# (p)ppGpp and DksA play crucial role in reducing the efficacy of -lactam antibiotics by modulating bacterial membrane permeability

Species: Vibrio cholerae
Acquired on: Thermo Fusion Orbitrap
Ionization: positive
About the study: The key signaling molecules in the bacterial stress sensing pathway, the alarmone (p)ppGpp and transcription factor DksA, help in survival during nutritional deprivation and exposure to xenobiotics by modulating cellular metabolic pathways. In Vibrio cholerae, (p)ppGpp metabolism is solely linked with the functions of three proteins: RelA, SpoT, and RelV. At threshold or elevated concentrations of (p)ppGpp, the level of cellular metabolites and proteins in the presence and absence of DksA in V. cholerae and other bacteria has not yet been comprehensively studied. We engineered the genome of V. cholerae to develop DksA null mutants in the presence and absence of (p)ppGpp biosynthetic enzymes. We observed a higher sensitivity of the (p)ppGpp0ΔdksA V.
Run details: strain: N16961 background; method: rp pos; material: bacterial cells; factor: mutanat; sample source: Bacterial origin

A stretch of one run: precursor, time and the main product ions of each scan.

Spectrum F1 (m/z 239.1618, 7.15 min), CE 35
239.1621 = 100 / 109.1014 = 28
127.1429 = 24

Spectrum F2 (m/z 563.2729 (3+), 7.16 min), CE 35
245.0772 = 100 / 86.0966 = 94
665.8325 = 82 / 358.1621 = 68
609.2896 = 66 / 217.0827 = 54
609.7918 = 47 / 480.2444 = 40
480.7497 = 40 / 618.8693 = 33
70.0654 = 33 / 1006.2302 = 32
877.9974 = 31 / 1658.3311 = 28
227.3194 = 27 / 60.1918 = 26
112.9936 = 26 / 591.7650 = 26
157.1740 = 26 / 135.6681 = 25
481.9163 = 25 / 94.0873 = 24
51.1497 = 22 / 51.1833 = 21

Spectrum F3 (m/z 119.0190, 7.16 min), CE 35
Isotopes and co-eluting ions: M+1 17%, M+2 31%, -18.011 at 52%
72.0809 = 100 / 86.9931 = 84
91.0544 = 81 / 70.9133 = 65

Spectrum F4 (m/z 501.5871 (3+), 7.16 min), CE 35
120.0813 = 100 / 156.0773 = 72
233.1658 = 65 / 70.0655 = 52
86.0969 = 50 / 110.0717 = 46
621.3029 = 36 / 84.0812 = 28
129.1029 = 28 / 495.9138 = 20
343.1707 = 19 / 495.5834 = 19
496.2503 = 18 / 183.1495 = 17
261.1604 = 16 / 621.8049 = 16
227.1144 = 16 / 374.1823 = 15
72.0811 = 15 / 213.0875 = 15
612.7915 = 14 / 84.0447 = 14
473.2520 = 14 / 173.5473 = 13
343.6719 = 13 / 121.0846 = 11
149.9885 = 11 / 501.5899 = 11

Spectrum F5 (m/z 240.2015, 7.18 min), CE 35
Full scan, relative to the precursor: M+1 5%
240.2020 = 100 / 213.2632 = 66
74.9295 = 66 / 60.9706 = 63
74.9319 = 60 / 178.9232 = 58
221.0822 = 54 / 77.9508 = 54

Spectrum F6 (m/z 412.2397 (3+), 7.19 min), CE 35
86.0969 = 100 / 129.1026 = 28
136.0762 = 23 / 84.0811 = 22
497.2960 = 21 / 84.0446 = 20
412.2399 = 20 / 561.3146 = 20
72.0812 = 15 / 552.3112 = 15
561.8199 = 14 / 440.1072 = 13
1124.8540 = 12 / 102.0553 = 12
510.7334 = 11 / 208.6427 = 11
186.9588 = 11 / 250.6374 = 11
279.5644 = 10 / 539.7220 = 10
173.4703 = 10 / 88.4802 = 10
84.5580 = 10 / 151.6566 = 10
393.5342 = 10 / 348.2010 = 9
56.0927 = 9 / 145.3183 = 9

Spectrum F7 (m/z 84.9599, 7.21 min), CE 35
81.3701 = 100 / 61.0777 = 98
55.0078 = 94 / 55.4298 = 92
61.5603 = 91 / 72.6572 = 87
50.4619 = 81 / 56.3323 = 80

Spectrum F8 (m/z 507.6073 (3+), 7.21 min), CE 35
72.0812 = 100 / 711.3741 = 41
129.1027 = 31 / 667.8604 = 27
459.2694 = 23 / 603.3380 = 22
84.0810 = 22 / 711.8774 = 19
187.1082 = 17 / 159.1131 = 17
668.3629 = 15 / 86.0967 = 15
603.8387 = 15 / 501.6057 = 14
120.0812 = 12 / 712.3746 = 11
659.3518 = 11 / 189.0878 = 10
217.0826 = 9 / 588.3112 = 9
668.8640 = 9 / 274.1046 = 8
658.8520 = 8 / 507.6088 = 8
102.0552 = 7 / 90.8348 = 7
84.0446 = 6 / 74.9944 = 6

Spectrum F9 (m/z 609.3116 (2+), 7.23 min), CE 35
120.0813 = 100 / 237.1238 = 43
609.3130 = 37 / 129.1026 = 33
72.0810 = 28 / 173.5260 = 23
86.0967 = 22 / 173.5574 = 19
89.0329 = 13 / 101.0712 = 13
84.0810 = 12 / 702.6500 = 12
369.7743 = 11 / 183.2689 = 11
121.8256 = 11 / 155.7774 = 11
63.9539 = 11 / 61.6968 = 11
600.8071 = 11 / 767.1465 = 10
131.3801 = 10 / 70.0655 = 10
81.0378 = 10 / 150.7287 = 10
454.8904 = 10 / 113.2200 = 10
170.8421 = 10 / 473.3021 = 9

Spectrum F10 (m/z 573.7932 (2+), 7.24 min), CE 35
72.0812 = 100 / 120.0812 = 85
573.7970 = 61 / 166.0868 = 60
86.0967 = 57 / 129.1026 = 54
477.2591 = 39 / 173.5485 = 30
459.2014 = 26 / 84.0811 = 23
617.2038 = 22 / 70.0655 = 21
213.0876 = 19 / 270.1110 = 19
216.4391 = 18 / 102.0554 = 17
477.7577 = 17 / 339.3615 = 17
272.8794 = 17 / 630.0931 = 16
251.6480 = 16 / 178.9647 = 16
792.3743 = 16 / 183.4115 = 15
61.1258 = 15 / 65.1967 = 15
274.6537 = 15 / 249.1811 = 15

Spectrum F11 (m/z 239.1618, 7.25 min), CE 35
239.1620 = 100 / 189.8008 = 21
194.2122 = 20 / 187.2137 = 19

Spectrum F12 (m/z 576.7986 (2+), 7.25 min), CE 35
120.0812 = 100 / 662.3854 = 62
392.1474 = 50 / 173.5459 = 48
464.2488 = 48 / 563.3179 = 40
263.1035 = 40 / 235.1085 = 37
491.2162 = 33 / 663.3914 = 30
217.0981 = 29 / 70.0655 = 24
149.9989 = 24 / 188.1959 = 21
58.9097 = 20 / 221.3571 = 20
305.1209 = 19 / 97.7681 = 18
150.0153 = 18 / 183.1499 = 18
139.2178 = 17 / 108.9708 = 17
238.3460 = 17 / 96.1025 = 17
245.0781 = 16 / 89.6979 = 16
60.8906 = 16 / 405.8849 = 16

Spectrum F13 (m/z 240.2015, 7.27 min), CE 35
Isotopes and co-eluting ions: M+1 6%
240.2028 = 100 / 52.0235 = 47
211.0383 = 46 / 222.1995 = 45
92.0944 = 44 / 102.0426 = 44
71.1046 = 44 / 94.9432 = 38
188.2005 = 38 / 153.8311 = 37

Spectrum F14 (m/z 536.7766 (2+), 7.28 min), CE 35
536.7780 = 100 / 86.0968 = 74
70.0653 = 55 / 183.1497 = 41
141.1028 = 35 / 169.0976 = 26
185.1656 = 24 / 378.7756 = 22
149.9709 = 20 / 445.9296 = 20
621.3500 = 19 / 276.5311 = 19
150.0062 = 18 / 282.1816 = 18
350.0843 = 18 / 408.9829 = 18
769.1718 = 17 / 1025.2001 = 17
272.1783 = 16 / 67.3829 = 16
150.0143 = 16 / 174.8606 = 16
91.6829 = 15 / 148.5391 = 15
57.5878 = 15 / 51.0924 = 14
62.0044 = 14

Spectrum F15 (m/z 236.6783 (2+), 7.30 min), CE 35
86.0968 = 100 / 223.0646 = 65
129.1027 = 60 / 84.0812 = 54
73.0472 = 32 / 72.0811 = 14
359.2661 = 13 / 173.5357 = 13
69.0702 = 12 / 91.0577 = 11
183.1501 = 9 / 145.1252 = 8
321.3618 = 7 / 93.0703 = 7
307.9623 = 7 / 78.1862 = 7
69.0053 = 7 / 226.6053 = 7
196.4416 = 7 / 84.6406 = 7
52.0829 = 6 / 123.2169 = 6
87.8383 = 6

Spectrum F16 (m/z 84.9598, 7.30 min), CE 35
82.9239 = 100 / 63.9632 = 98
81.4800 = 96 / 51.3786 = 93

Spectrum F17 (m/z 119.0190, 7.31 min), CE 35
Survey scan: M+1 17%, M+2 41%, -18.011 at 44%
61.6107 = 100 / 51.9004 = 98
64.0673 = 95 / 59.8665 = 90
105.0036 = 88 / 91.5945 = 88
50.2378 = 83 / 56.6195 = 82

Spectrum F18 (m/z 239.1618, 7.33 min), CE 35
239.1625 = 100 / 95.0858 = 36
120.0008 = 30 / 141.1279 = 26
137.0864 = 25

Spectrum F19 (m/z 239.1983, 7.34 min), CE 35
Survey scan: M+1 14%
239.1989 = 100 / 196.7831 = 8
214.8347 = 7 / 61.8887 = 7
78.8920 = 6

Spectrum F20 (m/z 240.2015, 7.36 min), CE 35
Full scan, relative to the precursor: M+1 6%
240.2023 = 100 / 194.8333 = 53
63.9976 = 51 / 213.9072 = 50
63.9957 = 44 / 85.9092 = 43

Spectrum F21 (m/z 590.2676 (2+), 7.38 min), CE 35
72.0812 = 100 / 120.0813 = 76
166.0869 = 71 / 86.0968 = 36
84.0446 = 23 / 101.0711 = 18
458.1960 = 15 / 558.2557 = 11
358.1370 = 11 / 244.0933 = 11
187.1085 = 11 / 449.6834 = 11
450.1850 = 8 / 167.0903 = 7
981.0321 = 7 / 216.0982 = 7
92.4036 = 7 / 836.9826 = 7
979.4126 = 7 / 414.0713 = 6
915.3881 = 6 / 116.7207 = 6
361.7965 = 6 / 88.1319 = 6
460.9846 = 6 / 107.1613 = 6
337.7232 = 6 / 186.0883 = 6

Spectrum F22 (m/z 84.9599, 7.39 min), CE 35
50.0733 = 100 / 52.0146 = 93
69.1434 = 92 / 70.7045 = 83
59.7443 = 80

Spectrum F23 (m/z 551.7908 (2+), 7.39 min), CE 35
86.0969 = 100 / 201.0876 = 66
102.0552 = 29 / 771.4000 = 28
173.5489 = 25 / 772.4032 = 21
84.0447 = 19 / 219.0979 = 19
90.0553 = 19 / 442.7468 = 15
541.3121 = 15 / 343.1732 = 14
72.0810 = 13 / 243.1346 = 13
933.0147 = 12 / 158.3389 = 10
363.9670 = 10 / 573.1345 = 10
586.9041 = 10 / 378.7512 = 9
151.3359 = 9 / 93.9602 = 9
1013.3561 = 9 / 54.1092 = 9
90.4051 = 9 / 94.4726 = 9
92.9340 = 9 / 59.3046 = 9

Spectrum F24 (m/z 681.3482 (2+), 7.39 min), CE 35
86.0969 = 100 / 681.3513 = 54
243.1346 = 52 / 215.1394 = 45
434.2055 = 28 / 190.0829 = 22
805.3974 = 21 / 70.0654 = 21
114.8171 = 19 / 86.7087 = 17
262.4881 = 17 / 237.3857 = 16
1323.8374 = 16 / 372.1782 = 16
165.0077 = 16 / 812.9520 = 16
181.8503 = 15 / 215.9191 = 15
580.1626 = 15 / 533.0966 = 15
131.3736 = 15 / 637.7835 = 15
213.7728 = 15 / 618.8102 = 15
234.1722 = 14 / 142.3631 = 14

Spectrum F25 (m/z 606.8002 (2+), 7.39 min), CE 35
120.0811 = 100 / 72.0810 = 61
129.1024 = 39 / 597.7969 = 38
247.1448 = 36 / 606.8005 = 35
219.1496 = 34 / 173.5483 = 25
202.0825 = 23 / 380.1915 = 17
70.0652 = 17 / 186.1242 = 17
221.5565 = 16 / 127.9826 = 16
84.0812 = 15 / 624.8501 = 15
859.7654 = 15 / 316.5712 = 15
555.0284 = 15 / 120.4721 = 15
390.7841 = 15 / 408.7758 = 15
107.2335 = 14 / 1114.5812 = 14
960.6743 = 14 / 244.3628 = 14
80.4121 = 14 / 84.1818 = 14

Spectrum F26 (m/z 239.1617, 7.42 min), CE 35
239.1628 = 100 / 67.0544 = 21
84.9601 = 20 / 201.9425 = 17
187.1214 = 15

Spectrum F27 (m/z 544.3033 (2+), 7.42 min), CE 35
544.3065 = 100 / 70.0655 = 48
86.0967 = 26 / 129.1027 = 24
487.7642 = 13 / 247.2475 = 7
230.9834 = 7 / 1063.1460 = 6
119.3977 = 6 / 107.6531 = 6
50.7031 = 6 / 185.0927 = 6
234.0007 = 6 / 380.1026 = 6
152.5752 = 6 / 257.6347 = 6
172.1938 = 6 / 150.6434 = 6
519.2817 = 6 / 193.8923 = 6
106.6530 = 6 / 54.6695 = 6
67.7314 = 6 / 720.0406 = 6
103.2133 = 6 / 208.7998 = 5
54.4659 = 5 / 59.3078 = 5

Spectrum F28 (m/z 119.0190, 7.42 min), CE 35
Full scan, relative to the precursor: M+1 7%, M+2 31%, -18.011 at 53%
87.0806 = 100 / 111.9379 = 93
63.9606 = 89 / 86.9928 = 87
82.0886 = 74

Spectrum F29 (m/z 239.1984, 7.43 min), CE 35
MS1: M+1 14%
239.1988 = 100 / 58.0840 = 8
188.0635 = 7 / 69.0702 = 6

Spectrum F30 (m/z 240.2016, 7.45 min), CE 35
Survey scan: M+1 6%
240.2025 = 100 / 52.0658 = 40
114.8984 = 37 / 216.2582 = 34

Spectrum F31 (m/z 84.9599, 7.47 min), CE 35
51.1957 = 100 / 81.6031 = 86
75.0119 = 86 / 75.7449 = 78
54.6864 = 77

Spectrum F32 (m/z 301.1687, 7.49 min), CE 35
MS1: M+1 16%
301.1693 = 100 / 84.9599 = 78
56.9650 = 42 / 149.9947 = 38
149.9761 = 34 / 150.0028 = 34
141.0391 = 28 / 233.1437 = 28
286.9321 = 27 / 249.7796 = 25
270.1249 = 25 / 50.0322 = 20

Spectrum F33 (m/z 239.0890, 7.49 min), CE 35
239.0897 = 100 / 109.1012 = 4

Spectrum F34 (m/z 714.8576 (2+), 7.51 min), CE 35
714.8596 = 100 / 444.2944 = 38
72.0810 = 32 / 274.1883 = 15
387.2740 = 13 / 141.5965 = 11
657.4062 = 10 / 691.6797 = 10
194.3414 = 10 / 301.5981 = 10
1275.3525 = 10 / 951.9731 = 10
593.8318 = 9 / 434.0177 = 9
1429.0133 = 9 / 706.3529 = 9
173.5155 = 9 / 57.3498 = 8
412.2157 = 8 / 89.6636 = 8
53.3747 = 8 / 95.0724 = 8
178.2332 = 8 / 63.9848 = 8
177.7297 = 8 / 66.8415 = 8
169.3950 = 8 / 131.5316 = 8

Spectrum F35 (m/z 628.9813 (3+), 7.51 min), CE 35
86.0968 = 100 / 683.3266 = 23
72.2368 = 11 / 692.3327 = 10
1603.1561 = 10 / 1452.0397 = 10
185.1656 = 10 / 201.1242 = 10
105.2660 = 9 / 1168.2075 = 9
59.3670 = 9 / 353.5947 = 9
596.6693 = 9 / 1326.1426 = 9
196.9566 = 9 / 383.8765 = 8
328.2705 = 8 / 90.2611 = 8
122.3675 = 8 / 78.1481 = 8
58.7652 = 8 / 63.1793 = 8
159.6030 = 8 / 115.6077 = 8
50.6955 = 8 / 71.8477 = 8
59.0004 = 8 / 85.3898 = 8

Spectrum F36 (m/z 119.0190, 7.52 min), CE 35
91.0546 = 100 / 59.1030 = 65
61.3327 = 64 / 85.1595 = 63
83.1013 = 62 / 90.2903 = 61
54.2434 = 60 / 62.3021 = 59
54.2201 = 56

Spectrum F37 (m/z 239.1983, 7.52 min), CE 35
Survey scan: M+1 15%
239.1989 = 100 / 80.9137 = 8
114.8760 = 8 / 144.8482 = 8
91.0451 = 7 / 129.1272 = 7

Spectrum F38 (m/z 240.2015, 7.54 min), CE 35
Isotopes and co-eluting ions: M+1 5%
240.2025 = 100 / 178.4537 = 67
77.9584 = 66 / 143.9358 = 64
51.8257 = 64 / 67.3420 = 62
163.2679 = 57 / 81.5413 = 57
129.2336 = 52 / 79.1940 = 51
126.7875 = 51

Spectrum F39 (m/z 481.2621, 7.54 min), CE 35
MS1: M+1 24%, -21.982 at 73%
481.2643 = 100 / 86.0966 = 24
70.0654 = 19 / 72.0811 = 9
404.0697 = 8 / 50.9527 = 8
88.9579 = 8 / 112.9078 = 7
106.9457 = 7

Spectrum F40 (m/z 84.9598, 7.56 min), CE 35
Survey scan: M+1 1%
55.0488 = 100 / 76.0851 = 95
64.0171 = 93 / 59.8881 = 92

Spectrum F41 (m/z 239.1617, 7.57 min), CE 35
239.1623 = 100 / 95.0855 = 34
62.0143 = 27

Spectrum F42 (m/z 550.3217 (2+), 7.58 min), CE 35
185.1655 = 100 / 213.1604 = 89
72.0812 = 79 / 86.0969 = 66
675.3324 = 23 / 550.3240 = 21
312.2298 = 21 / 788.4172 = 20
887.4839 = 14 / 444.2463 = 14
560.3063 = 13 / 186.0881 = 9
147.1134 = 9 / 129.1026 = 7
186.1688 = 7 / 315.1312 = 7
430.1572 = 7 / 789.4222 = 6
246.1818 = 6 / 101.0714 = 6
229.1191 = 6 / 214.1637 = 6
267.2076 = 5 / 357.2147 = 5
301.1159 = 5 / 888.4882 = 5
676.3364 = 4 / 84.0812 = 4

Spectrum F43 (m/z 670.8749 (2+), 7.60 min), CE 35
72.0812 = 100 / 171.1498 = 60
670.8792 = 35 / 199.1446 = 29
313.1884 = 28 / 186.1244 = 27
129.1025 = 25 / 214.1193 = 23
672.3936 = 21 / 227.1030 = 18
70.0653 = 16 / 246.1815 = 16
216.1349 = 16 / 571.8073 = 12
669.3588 = 10 / 384.2621 = 10
84.0448 = 9 / 412.2559 = 9
446.2961 = 9 / 333.2146 = 8
340.1872 = 8 / 929.4958 = 8
188.9249 = 7 / 198.1244 = 7
1077.1343 = 7 / 201.1246 = 7
199.1082 = 7 / 994.4949 = 7

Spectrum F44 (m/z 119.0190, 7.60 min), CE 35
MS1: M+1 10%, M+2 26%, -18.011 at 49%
58.6290 = 100 / 69.0702 = 100
60.6504 = 92 / 56.0457 = 89
53.3198 = 88 / 77.3953 = 85
51.7165 = 84 / 97.5502 = 83

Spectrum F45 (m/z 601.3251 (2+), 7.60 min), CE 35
200.1400 = 100 / 487.7632 = 72
488.2653 = 60 / 86.0966 = 42
70.0653 = 41 / 129.1024 = 27
228.1352 = 24 / 601.3268 = 22
788.5685 = 20 / 1143.6682 = 20
200.3056 = 19 / 370.1719 = 19
547.8806 = 18 / 173.5483 = 18
941.1055 = 17 / 264.1725 = 17
98.9548 = 17 / 50.5202 = 16
57.5920 = 16 / 506.6263 = 16
155.1179 = 16 / 138.8775 = 16
101.1133 = 15 / 1084.8911 = 15
577.5838 = 15 / 229.4867 = 15
75.2434 = 15 / 87.6103 = 15

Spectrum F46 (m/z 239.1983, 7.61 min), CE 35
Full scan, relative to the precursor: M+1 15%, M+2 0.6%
239.1989 = 100 / 160.0111 = 7
81.0703 = 7 / 80.0423 = 6
236.9114 = 6

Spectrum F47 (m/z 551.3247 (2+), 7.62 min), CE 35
86.0969 = 100 / 185.1654 = 95
213.1605 = 74 / 72.0812 = 71
312.2289 = 27 / 186.1687 = 22
214.1642 = 19 / 789.4193 = 16
560.3060 = 15 / 130.0864 = 12
453.2152 = 11 / 153.6571 = 10
741.8193 = 10 / 77.4818 = 10
250.5990 = 10 / 302.5428 = 10
539.4514 = 10 / 456.0753 = 10
616.2872 = 10 / 952.3887 = 10
66.0328 = 10 / 72.5751 = 9
852.1007 = 9 / 348.2810 = 9
476.3844 = 9 / 147.1126 = 9
76.2801 = 9 / 120.2327 = 9

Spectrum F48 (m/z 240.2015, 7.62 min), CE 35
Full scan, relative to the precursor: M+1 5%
240.2029 = 100 / 151.9252 = 66
162.0818 = 65 / 72.0873 = 64
58.9287 = 62 / 56.0007 = 61
70.9180 = 61 / 200.0413 = 56

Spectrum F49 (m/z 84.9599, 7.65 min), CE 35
58.7489 = 100 / 83.2746 = 90
55.1434 = 86 / 52.7985 = 86
50.1350 = 81

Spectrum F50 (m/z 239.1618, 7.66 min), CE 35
239.1627 = 100 / 211.0794 = 26
91.0582 = 24 / 84.9385 = 19
56.9588 = 19 / 79.9444 = 18
133.0515 = 18 / 54.0184 = 17

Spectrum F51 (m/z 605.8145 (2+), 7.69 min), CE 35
70.0655 = 100 / 444.2102 = 59
312.1554 = 40 / 173.5362 = 36
110.0715 = 35 / 605.8142 = 34
173.0559 = 34 / 392.5903 = 32
248.0897 = 31 / 767.4172 = 29
52.9558 = 28 / 588.3337 = 27
261.7301 = 26 / 169.1342 = 26
1059.0127 = 26 / 312.6599 = 25
106.1532 = 24 / 73.3031 = 24
598.3128 = 24 / 395.6198 = 22
164.2798 = 22 / 76.0436 = 22
654.3440 = 22 / 281.8798 = 22
120.0810 = 22 / 383.9499 = 22
147.0771 = 22 / 540.2902 = 22
